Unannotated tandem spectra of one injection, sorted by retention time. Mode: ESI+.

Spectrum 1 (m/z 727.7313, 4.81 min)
| m/z | rel. int. |
|---|---|
| 86.0918 | 43 |
| 120.0773 | 37 |
| 136.0735 | 24 |
| 187.1427 | 100 |
| 188.1474 | 12 |
| 215.1379 | 13 |
| 230.0763 | 21 |
| 349.1521 | 14 |
| 377.1471 | 22 |
| 389.2201 | 11 |

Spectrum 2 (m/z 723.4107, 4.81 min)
| m/z | rel. int. |
|---|---|
| 86.0925 | 53 |
| 120.0774 | 26 |
| 129.1009 | 20 |
| 136.0731 | 22 |
| 187.1438 | 100 |
| 215.1399 | 19 |
| 229.1530 | 18 |
| 230.0763 | 19 |
| 316.1458 | 19 |
| 377.1468 | 16 |

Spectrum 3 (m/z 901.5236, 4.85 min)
| m/z | rel. int. |
|---|---|
| 201.0853 | 22 |
| 215.1410 | 26 |
| 243.1365 | 26 |
| 268.1644 | 29 |
| 286.1770 | 22 |
| 302.1392 | 28 |
| 314.1720 | 25 |
| 387.2249 | 29 |
| 415.2184 | 100 |
| 528.3055 | 49 |

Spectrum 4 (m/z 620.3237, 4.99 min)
| m/z | rel. int. |
|---|---|
| 70.0604 | 17 |
| 86.0922 | 40 |
| 120.0781 | 59 |
| 201.1194 | 21 |
| 207.1130 | 100 |
| 235.1080 | 25 |
| 329.1534 | 19 |
| 415.9771 | 21 |
| 540.0098 | 66 |
| 564.3151 | 31 |

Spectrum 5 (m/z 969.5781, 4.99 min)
| m/z | rel. int. |
|---|---|
| 324.2237 | 14 |
| 388.0994 | 35 |
| 501.1835 | 59 |
| 502.1870 | 17 |
| 547.2911 | 58 |
| 572.2214 | 100 |
| 573.2310 | 21 |
| 643.2592 | 49 |
| 644.2555 | 19 |
| 743.4026 | 17 |

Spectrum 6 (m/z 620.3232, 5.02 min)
| m/z | rel. int. |
|---|---|
| 120.0792 | 24 |
| 207.1148 | 64 |
| 235.0894 | 26 |
| 393.9759 | 36 |
| 415.9704 | 27 |
| 475.9944 | 27 |
| 477.9970 | 34 |
| 540.0062 | 100 |
| 558.0192 | 58 |

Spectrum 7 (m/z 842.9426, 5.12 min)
| m/z | rel. int. |
|---|---|
| 86.0930 | 26 |
| 120.0777 | 88 |
| 165.1010 | 39 |
| 166.0845 | 11 |
| 259.1065 | 17 |
| 276.1349 | 100 |
| 277.1369 | 20 |
| 370.1726 | 11 |
| 389.2170 | 36 |
| 839.4551 | 12 |

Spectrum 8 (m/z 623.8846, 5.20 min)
| m/z | rel. int. |
|---|---|
| 86.0923 | 9 |
| 187.1432 | 6 |
| 247.1123 | 6 |
| 393.9721 | 7 |
| 415.9733 | 4 |
| 477.9914 | 9 |
| 540.0074 | 12 |
| 541.0035 | 4 |
| 558.0167 | 8 |
| 622.0284 | 100 |

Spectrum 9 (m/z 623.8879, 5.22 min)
| m/z | rel. int. |
|---|---|
| 86.0914 | 5 |
| 110.0671 | 5 |
| 187.1440 | 8 |
| 351.9582 | 6 |
| 393.9710 | 7 |
| 413.9822 | 6 |
| 477.9917 | 6 |
| 540.0080 | 21 |
| 558.0241 | 6 |
| 622.0272 | 100 |

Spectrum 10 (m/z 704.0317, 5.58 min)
| m/z | rel. int. |
|---|---|
| 86.0917 | 36 |
| 120.0777 | 100 |
| 157.0574 | 15 |
| 174.0860 | 33 |
| 184.0722 | 14 |
| 202.0811 | 29 |
| 207.1139 | 16 |
| 243.1343 | 27 |
| 331.1411 | 19 |
| 349.1522 | 23 |

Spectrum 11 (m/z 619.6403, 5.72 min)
| m/z | rel. int. |
|---|---|
| 86.0923 | 34 |
| 201.1253 | 43 |
| 351.9646 | 36 |
| 455.9734 | 33 |
| 456.0070 | 32 |
| 457.9755 | 32 |
| 475.9870 | 35 |
| 477.9970 | 56 |
| 540.0095 | 100 |
| 558.0150 | 77 |

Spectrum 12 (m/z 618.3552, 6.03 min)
| m/z | rel. int. |
|---|---|
| 86.0926 | 100 |
| 120.0751 | 62 |
| 123.0376 | 67 |
| 185.1656 | 72 |
| 231.1695 | 80 |
| 234.1181 | 84 |
| 258.1067 | 63 |
| 390.1815 | 76 |
| 455.9750 | 58 |
| 540.0005 | 88 |

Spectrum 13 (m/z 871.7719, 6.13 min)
| m/z | rel. int. |
|---|---|
| 86.0919 | 40 |
| 104.0500 | 26 |
| 127.0840 | 37 |
| 143.1160 | 43 |
| 175.0886 | 56 |
| 203.0842 | 48 |
| 260.1068 | 100 |
| 345.1959 | 39 |
| 373.1932 | 22 |
| 716.9018 | 22 |

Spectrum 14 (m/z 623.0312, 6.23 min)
| m/z | rel. int. |
|---|---|
| 281.1394 | 28 |
| 393.9701 | 34 |
| 415.9782 | 26 |
| 475.9975 | 28 |
| 540.0047 | 100 |

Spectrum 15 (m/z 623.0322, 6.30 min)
| m/z | rel. int. |
|---|---|
| 193.0855 | 24 |
| 415.9705 | 22 |
| 477.9899 | 46 |
| 540.0074 | 86 |
| 558.0198 | 40 |
| 623.0333 | 100 |

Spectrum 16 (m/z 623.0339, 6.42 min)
| m/z | rel. int. |
|---|---|
| 283.0812 | 19 |
| 331.9590 | 18 |
| 335.1819 | 31 |
| 391.9723 | 23 |
| 413.9749 | 25 |
| 475.9985 | 28 |
| 477.9885 | 40 |
| 540.0027 | 100 |
| 558.0283 | 23 |
| 623.0308 | 73 |

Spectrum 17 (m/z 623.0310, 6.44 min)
| m/z | rel. int. |
|---|---|
| 86.0932 | 25 |
| 123.0382 | 61 |
| 209.0820 | 31 |
| 329.9661 | 25 |
| 477.9912 | 31 |
| 540.0016 | 100 |
| 558.0192 | 75 |
| 623.0279 | 79 |

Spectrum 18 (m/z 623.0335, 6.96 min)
| m/z | rel. int. |
|---|---|
| 123.0371 | 38 |
| 123.0786 | 37 |
| 139.0026 | 28 |
| 223.0856 | 32 |
| 237.1082 | 38 |
| 393.9654 | 37 |
| 477.9880 | 51 |
| 540.0150 | 61 |
| 558.0146 | 29 |
| 623.0304 | 100 |

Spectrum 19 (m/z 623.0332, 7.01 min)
| m/z | rel. int. |
|---|---|
| 86.0893 | 21 |
| 123.0403 | 21 |
| 136.0737 | 100 |
| 265.1050 | 18 |
| 323.1452 | 21 |
| 477.9896 | 34 |
| 540.0078 | 60 |
| 541.0062 | 18 |
| 558.0159 | 19 |
| 623.0353 | 56 |

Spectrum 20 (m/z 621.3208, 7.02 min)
| m/z | rel. int. |
|---|---|
| 123.0395 | 32 |
| 136.0732 | 49 |
| 137.0535 | 46 |
| 231.1086 | 28 |
| 253.0994 | 27 |
| 455.9878 | 28 |
| 475.9954 | 34 |
| 477.9929 | 31 |
| 540.0070 | 100 |
| 558.0181 | 68 |

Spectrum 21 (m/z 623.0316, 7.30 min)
| m/z | rel. int. |
|---|---|
| 123.0393 | 31 |
| 193.0820 | 32 |
| 209.0772 | 48 |
| 323.1409 | 39 |
| 353.1699 | 26 |
| 475.9926 | 30 |
| 477.9895 | 82 |
| 540.0084 | 100 |
| 560.0192 | 25 |
| 623.0331 | 100 |

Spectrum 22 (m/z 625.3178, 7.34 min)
| m/z | rel. int. |
|---|---|
| 121.0975 | 6 |
| 123.0421 | 13 |
| 207.0975 | 7 |
| 237.1118 | 8 |
| 251.0937 | 5 |
| 475.9878 | 7 |
| 477.9914 | 12 |
| 540.0052 | 14 |
| 622.0313 | 100 |
| 623.0317 | 14 |

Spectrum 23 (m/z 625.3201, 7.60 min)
| m/z | rel. int. |
|---|---|
| 123.0361 | 11 |
| 197.0760 | 6 |
| 323.1440 | 9 |
| 477.9902 | 10 |
| 540.0076 | 23 |
| 541.0087 | 6 |
| 558.0189 | 11 |
| 622.0312 | 100 |
| 622.1068 | 7 |
| 623.0345 | 19 |

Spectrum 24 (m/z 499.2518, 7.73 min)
| m/z | rel. int. |
|---|---|
| 86.0930 | 9 |
| 104.1035 | 37 |
| 123.0389 | 3 |
| 124.9954 | 6 |
| 184.0721 | 100 |
| 185.0757 | 11 |
| 313.2769 | 4 |
| 478.3316 | 6 |
| 496.3398 | 11 |
| 497.3428 | 5 |

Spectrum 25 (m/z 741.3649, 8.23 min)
| m/z | rel. int. |
|---|---|
| 99.0428 | 6 |
| 123.0408 | 15 |
| 184.0719 | 100 |
| 196.0706 | 5 |
| 197.0795 | 6 |
| 209.0808 | 12 |
| 237.1143 | 5 |
| 255.1173 | 5 |
| 367.1793 | 6 |
| 463.3003 | 7 |

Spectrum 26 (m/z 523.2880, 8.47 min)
| m/z | rel. int. |
|---|---|
| 86.0915 | 8 |
| 104.1030 | 26 |
| 124.9972 | 7 |
| 155.0103 | 4 |
| 166.0611 | 4 |
| 184.0721 | 100 |
| 185.0756 | 5 |
| 341.3068 | 23 |
| 354.2973 | 4 |
| 506.3619 | 4 |

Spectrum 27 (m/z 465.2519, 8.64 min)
| m/z | rel. int. |
|---|---|
| 84.0772 | 5 |
| 95.0801 | 3 |
| 97.0611 | 3 |
| 98.9790 | 7 |
| 155.0107 | 9 |
| 294.3179 | 100 |
| 295.3200 | 22 |
| 312.3255 | 23 |
| 313.3285 | 5 |
| 392.2939 | 3 |

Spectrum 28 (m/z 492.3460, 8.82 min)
| m/z | rel. int. |
|---|---|
| 67.0504 | 4 |
| 81.0641 | 4 |
| 155.0093 | 9 |
| 320.3331 | 100 |
| 321.3374 | 30 |
| 322.3303 | 6 |
| 338.3394 | 24 |
| 339.3474 | 14 |
| 418.3098 | 6 |
| 492.3495 | 7 |

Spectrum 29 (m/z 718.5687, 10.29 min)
| m/z | rel. int. |
|---|---|
| 86.0941 | 8 |
| 123.0390 | 15 |
| 181.0837 | 11 |
| 184.0732 | 100 |
| 185.0788 | 7 |
| 223.0948 | 7 |
| 255.1211 | 15 |
| 283.1136 | 9 |
| 577.5192 | 18 |
| 578.5193 | 6 |

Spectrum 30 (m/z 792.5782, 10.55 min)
| m/z | rel. int. |
|---|---|
| 95.0824 | 4 |
| 97.0975 | 3 |
| 124.9968 | 5 |
| 184.0720 | 100 |
| 185.0753 | 12 |
| 186.0759 | 5 |
| 341.3060 | 4 |
| 605.5525 | 34 |
| 606.5510 | 17 |
| 607.5565 | 3 |

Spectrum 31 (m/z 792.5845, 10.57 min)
| m/z | rel. int. |
|---|---|
| 124.9961 | 3 |
| 146.9812 | 3 |
| 184.0721 | 100 |
| 185.0752 | 10 |
| 186.0785 | 4 |
| 265.2549 | 3 |
| 352.2862 | 3 |
| 605.5535 | 31 |
| 606.5556 | 12 |
| 607.5577 | 4 |

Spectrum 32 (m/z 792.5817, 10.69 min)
| m/z | rel. int. |
|---|---|
| 86.0925 | 3 |
| 124.9964 | 3 |
| 184.0723 | 100 |
| 185.0747 | 11 |
| 186.0753 | 6 |
| 255.1189 | 2 |
| 267.2676 | 3 |
| 339.2878 | 3 |
| 605.5505 | 24 |
| 606.5562 | 12 |

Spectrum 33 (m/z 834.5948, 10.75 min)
| m/z | rel. int. |
|---|---|
| 184.0716 | 100 |
| 224.2383 | 15 |
| 236.2380 | 99 |
| 237.2385 | 16 |
| 264.2692 | 92 |
| 265.2699 | 14 |
| 282.2772 | 15 |
| 474.4718 | 15 |
| 492.4794 | 50 |
| 493.4813 | 15 |

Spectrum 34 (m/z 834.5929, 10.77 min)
| m/z | rel. int. |
|---|---|
| 184.0721 | 95 |
| 236.2379 | 100 |
| 237.2398 | 14 |
| 254.2459 | 17 |
| 264.2699 | 76 |
| 265.2721 | 14 |
| 282.2785 | 15 |
| 474.4673 | 12 |
| 492.4787 | 42 |
| 493.4846 | 13 |

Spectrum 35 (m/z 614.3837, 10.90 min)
| m/z | rel. int. |
|---|---|
| 138.0532 | 64 |
| 144.0644 | 13 |
| 168.0640 | 19 |
| 181.0840 | 12 |
| 204.0848 | 14 |
| 252.2696 | 10 |
| 264.2688 | 100 |
| 265.2721 | 29 |
| 282.2802 | 16 |
| 520.5084 | 10 |

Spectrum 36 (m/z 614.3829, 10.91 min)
| m/z | rel. int. |
|---|---|
| 126.0529 | 9 |
| 138.0524 | 58 |
| 139.0537 | 9 |
| 144.0620 | 8 |
| 168.0642 | 18 |
| 186.0741 | 9 |
| 252.2682 | 11 |
| 264.2683 | 100 |
| 265.2741 | 21 |
| 282.2786 | 14 |

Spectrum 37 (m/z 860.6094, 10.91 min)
| m/z | rel. int. |
|---|---|
| 184.0727 | 31 |
| 250.2545 | 12 |
| 262.2535 | 100 |
| 263.2552 | 18 |
| 264.2690 | 4 |
| 280.2637 | 16 |
| 281.2677 | 3 |
| 500.4833 | 9 |
| 518.4940 | 28 |
| 519.4951 | 10 |

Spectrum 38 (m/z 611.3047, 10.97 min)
| m/z | rel. int. |
|---|---|
| 123.0383 | 8 |
| 138.0527 | 42 |
| 168.0631 | 15 |
| 209.0770 | 10 |
| 223.0933 | 8 |
| 251.1237 | 9 |
| 252.2719 | 12 |
| 264.2680 | 100 |
| 282.2784 | 12 |
| 313.1624 | 8 |

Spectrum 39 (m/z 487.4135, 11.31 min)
| m/z | rel. int. |
|---|---|
| 95.0803 | 4 |
| 97.0694 | 3 |
| 123.0375 | 10 |
| 137.0549 | 3 |
| 140.0683 | 3 |
| 165.0493 | 3 |
| 181.0856 | 4 |
| 209.0793 | 3 |
| 485.4027 | 8 |
| 487.4141 | 100 |

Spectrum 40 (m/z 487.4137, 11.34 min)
| m/z | rel. int. |
|---|---|
| 109.0626 | 4 |
| 123.0365 | 8 |
| 123.1173 | 4 |
| 165.0860 | 8 |
| 209.0745 | 4 |
| 237.1373 | 4 |
| 255.1232 | 7 |
| 271.1182 | 4 |
| 485.3975 | 13 |
| 487.4130 | 100 |

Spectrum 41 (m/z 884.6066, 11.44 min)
| m/z | rel. int. |
|---|---|
| 123.0423 | 3 |
| 181.0806 | 2 |
| 184.0726 | 15 |
| 193.0806 | 2 |
| 195.1037 | 2 |
| 211.1006 | 2 |
| 277.1437 | 2 |
| 305.9820 | 3 |
| 722.5559 | 3 |
| 884.6079 | 100 |

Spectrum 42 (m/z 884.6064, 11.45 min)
| m/z | rel. int. |
|---|---|
| 123.0369 | 2 |
| 137.0562 | 1 |
| 181.0858 | 1 |
| 184.0727 | 10 |
| 185.0731 | 1 |
| 193.0852 | 1 |
| 253.0995 | 1 |
| 347.0928 | 1 |
| 722.5535 | 1 |
| 884.6069 | 100 |

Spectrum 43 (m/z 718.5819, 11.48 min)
| m/z | rel. int. |
|---|---|
| 123.0369 | 6 |
| 137.0545 | 5 |
| 184.0723 | 100 |
| 264.2689 | 8 |
| 282.2794 | 14 |
| 300.2904 | 16 |
| 318.3006 | 9 |
| 538.5198 | 25 |
| 539.5233 | 11 |
| 556.5304 | 10 |

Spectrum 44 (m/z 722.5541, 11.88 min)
| m/z | rel. int. |
|---|---|
| 123.0397 | 6 |
| 124.9968 | 3 |
| 181.0835 | 4 |
| 184.0717 | 88 |
| 185.0746 | 6 |
| 279.2682 | 4 |
| 337.2750 | 5 |
| 361.2731 | 5 |
| 585.5242 | 4 |
| 722.5549 | 100 |

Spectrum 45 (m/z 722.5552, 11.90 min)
| m/z | rel. int. |
|---|---|
| 95.0799 | 3 |
| 120.9634 | 4 |
| 123.0395 | 7 |
| 164.0063 | 3 |
| 184.0724 | 100 |
| 185.0764 | 4 |
| 279.2699 | 6 |
| 361.2744 | 7 |
| 585.5233 | 3 |
| 722.5551 | 89 |

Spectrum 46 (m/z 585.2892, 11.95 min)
| m/z | rel. int. |
|---|---|
| 123.0381 | 100 |
| 137.0531 | 100 |
| 181.0791 | 60 |
| 193.0849 | 60 |
| 209.0793 | 62 |
| 223.0936 | 90 |
| 237.1085 | 57 |
| 325.1597 | 57 |
| 329.1577 | 52 |
| 529.4579 | 49 |

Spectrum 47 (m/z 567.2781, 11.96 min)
| m/z | rel. int. |
|---|---|
| 123.0381 | 27 |
| 193.0854 | 14 |
| 251.1228 | 12 |
| 267.1212 | 15 |
| 282.2806 | 80 |
| 283.2838 | 23 |
| 299.3040 | 17 |
| 309.3292 | 13 |
| 310.3104 | 100 |
| 311.3155 | 14 |

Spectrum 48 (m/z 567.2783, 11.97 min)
| m/z | rel. int. |
|---|---|
| 193.0824 | 14 |
| 209.0796 | 13 |
| 281.2966 | 12 |
| 282.2803 | 78 |
| 283.2820 | 17 |
| 299.3061 | 17 |
| 309.3247 | 14 |
| 310.3116 | 100 |
| 311.3153 | 15 |
| 327.3414 | 17 |

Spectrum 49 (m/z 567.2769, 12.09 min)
| m/z | rel. int. |
|---|---|
| 123.0379 | 25 |
| 237.1075 | 16 |
| 251.1247 | 17 |
| 253.1393 | 16 |
| 282.2789 | 100 |
| 299.3062 | 24 |
| 310.3134 | 81 |
| 311.3190 | 24 |
| 323.1457 | 18 |
| 327.3362 | 17 |

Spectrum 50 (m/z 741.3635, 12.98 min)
| m/z | rel. int. |
|---|---|
| 123.0388 | 22 |
| 137.0543 | 21 |
| 181.0834 | 15 |
| 184.0728 | 100 |
| 193.0860 | 13 |
| 195.1013 | 17 |
| 197.0768 | 13 |
| 237.1080 | 16 |
| 255.1204 | 12 |
| 267.1175 | 14 |

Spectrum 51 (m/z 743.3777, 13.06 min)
| m/z | rel. int. |
|---|---|
| 123.0387 | 29 |
| 179.0663 | 11 |
| 181.0829 | 11 |
| 184.0718 | 100 |
| 223.0938 | 10 |
| 251.1228 | 12 |
| 255.1163 | 18 |
| 325.1623 | 10 |
| 329.1614 | 10 |
| 605.5506 | 13 |

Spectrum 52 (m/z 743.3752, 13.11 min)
| m/z | rel. int. |
|---|---|
| 123.0375 | 18 |
| 137.0559 | 12 |
| 181.0827 | 20 |
| 184.0727 | 100 |
| 193.0820 | 9 |
| 197.0788 | 16 |
| 211.0937 | 8 |
| 255.1223 | 18 |
| 383.1984 | 9 |
| 741.5949 | 9 |

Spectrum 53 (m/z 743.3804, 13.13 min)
| m/z | rel. int. |
|---|---|
| 123.0387 | 31 |
| 181.0858 | 19 |
| 184.0728 | 100 |
| 193.0828 | 21 |
| 209.0763 | 15 |
| 223.0933 | 16 |
| 255.1225 | 14 |
| 329.1583 | 15 |
| 385.1877 | 15 |
| 605.5526 | 14 |

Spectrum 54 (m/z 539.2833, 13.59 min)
| m/z | rel. int. |
|---|---|
| 123.0388 | 23 |
| 137.0551 | 8 |
| 165.0493 | 6 |
| 181.0834 | 10 |
| 209.0779 | 10 |
| 237.1105 | 10 |
| 281.2950 | 15 |
| 282.2804 | 100 |
| 283.2840 | 21 |
| 299.3085 | 15 |

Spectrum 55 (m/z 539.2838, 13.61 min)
| m/z | rel. int. |
|---|---|
| 123.0412 | 23 |
| 137.0546 | 17 |
| 181.0818 | 18 |
| 197.0798 | 14 |
| 209.0792 | 14 |
| 223.0911 | 14 |
| 237.1101 | 18 |
| 282.2800 | 100 |
| 283.2851 | 30 |
| 293.1388 | 14 |

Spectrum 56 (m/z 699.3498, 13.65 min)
| m/z | rel. int. |
|---|---|
| 123.0380 | 17 |
| 124.9963 | 6 |
| 165.0493 | 5 |
| 181.0817 | 11 |
| 184.0721 | 100 |
| 195.1005 | 7 |
| 197.0753 | 6 |
| 237.1077 | 6 |
| 255.1213 | 9 |
| 313.1669 | 5 |

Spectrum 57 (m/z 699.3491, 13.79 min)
| m/z | rel. int. |
|---|---|
| 123.0400 | 11 |
| 137.0563 | 10 |
| 179.0659 | 7 |
| 181.0834 | 9 |
| 183.0600 | 6 |
| 184.0728 | 100 |
| 197.0784 | 7 |
| 237.1070 | 5 |
| 295.1483 | 7 |
| 697.6408 | 6 |

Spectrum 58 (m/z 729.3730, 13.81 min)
| m/z | rel. int. |
|---|---|
| 123.0394 | 43 |
| 137.0543 | 20 |
| 193.0840 | 13 |
| 195.0962 | 20 |
| 329.1563 | 16 |
| 542.4949 | 16 |
| 666.4882 | 22 |
| 685.4353 | 100 |
| 686.4404 | 58 |
| 687.4418 | 18 |

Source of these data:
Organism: Homo sapiens
MS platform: maXis
Study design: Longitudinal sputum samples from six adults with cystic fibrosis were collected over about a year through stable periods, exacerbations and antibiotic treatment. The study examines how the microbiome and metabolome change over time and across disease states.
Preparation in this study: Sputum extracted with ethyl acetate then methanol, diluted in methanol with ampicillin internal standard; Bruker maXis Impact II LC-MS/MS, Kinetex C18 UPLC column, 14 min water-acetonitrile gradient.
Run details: clinical group: cystic fibrosis; method: Bruker maXis Impact II, C18 reversed-phase LC-MS/MS; extract: ethyl acetate and methanol; material: sputum
Title: Longitudinal CF Sputum Samples
